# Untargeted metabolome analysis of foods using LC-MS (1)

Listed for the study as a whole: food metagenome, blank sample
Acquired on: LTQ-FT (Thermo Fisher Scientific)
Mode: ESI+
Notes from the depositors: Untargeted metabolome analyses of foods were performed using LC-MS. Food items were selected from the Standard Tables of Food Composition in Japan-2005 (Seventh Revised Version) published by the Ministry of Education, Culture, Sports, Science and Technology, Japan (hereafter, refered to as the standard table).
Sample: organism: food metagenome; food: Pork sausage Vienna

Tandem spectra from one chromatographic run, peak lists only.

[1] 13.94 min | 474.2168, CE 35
324.9497 ... 1000, 293.9367 ... 922, 311.7947 ... 892, 456.2021 ... 753, 455.4579 ... 619, 462.7265 ... 345, 417.8046 ... 332, 345.0450 ... 322, 411.7101 ... 263, 465.5655 ... 248

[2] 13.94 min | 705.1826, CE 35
525.1807 ... 1000, 645.2200 ... 934, 607.0160 ... 792, 297.3179 ... 618, 669.2110 ... 617, 688.1071 ... 588, 585.3645 ... 559, 451.7169 ... 549, 496.5995 ... 545, 543.2493 ... 404

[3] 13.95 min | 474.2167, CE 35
456.0534 ... 1000, 311.8271 ... 509, 324.9898 ... 389, 288.9561 ... 331, 294.0758 ... 233, 344.6970 ... 225, 327.1280 ... 192, 412.4045 ... 184, 437.9974 ... 160, 349.0564 ... 158

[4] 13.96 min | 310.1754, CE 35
213.0559 ... 1000, 194.9744 ... 463, 125.9163 ... 191, 115.9517 ... 54, 292.1452 ... 44

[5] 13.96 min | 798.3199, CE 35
324.8940 ... 1000, 486.7977 ... 661, 648.6303 ... 247, 487.8807 ... 238, 325.9265 ... 182, 649.3465 ... 94, 270.9268 ... 84, 667.0828 ... 82, 289.0483 ... 81, 774.2046 ... 79

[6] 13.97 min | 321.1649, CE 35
189.9460 ... 1000, 303.1601 ... 337, 131.8929 ... 209, 231.0002 ... 141, 275.0966 ... 67, 311.7613 ... 60, 166.0424 ... 51, 172.0573 ... 51, 192.0122 ... 49, 253.1488 ... 37

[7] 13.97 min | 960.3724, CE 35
325.0042 ... 1000, 486.7739 ... 992, 648.8771 ... 338, 807.0477 ... 203, 790.8566 ... 201, 831.5610 ... 163, 814.8231 ... 145, 786.5883 ... 135, 689.5916 ... 127, 543.9095 ... 118

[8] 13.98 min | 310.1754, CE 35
213.0863 ... 1000, 194.9414 ... 509, 125.9224 ... 146, 115.9596 ... 59, 167.1620 ... 45, 292.0653 ... 42

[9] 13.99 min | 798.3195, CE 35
325.0005 ... 1000, 487.8163 ... 328, 325.9894 ... 307, 486.7324 ... 279, 270.9685 ... 88, 666.8044 ... 67, 288.7456 ... 63, 289.7990 ... 48, 763.2086 ... 43, 609.9238 ... 34

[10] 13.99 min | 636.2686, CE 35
325.0103 ... 1000, 325.9423 ... 732, 619.1059 ... 347, 556.1185 ... 141, 601.0693 ... 129, 488.1552 ... 122, 487.1674 ... 82, 289.3592 ... 78, 538.9721 ... 77, 474.9780 ... 75

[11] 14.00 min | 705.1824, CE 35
669.1589 ... 1000, 688.2145 ... 833, 585.3455 ... 609, 607.1703 ... 485, 527.3307 ... 413, 632.1995 ... 344, 574.0313 ... 329, 558.1893 ... 227, 537.6904 ... 219, 658.9776 ... 213

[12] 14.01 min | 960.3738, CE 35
487.1480 ... 1000, 486.4934 ... 853, 325.0394 ... 843, 810.9551 ... 767, 648.8892 ... 697, 829.0912 ... 502, 689.3839 ... 312, 710.9660 ... 252, 831.2599 ... 217, 842.1514 ... 213
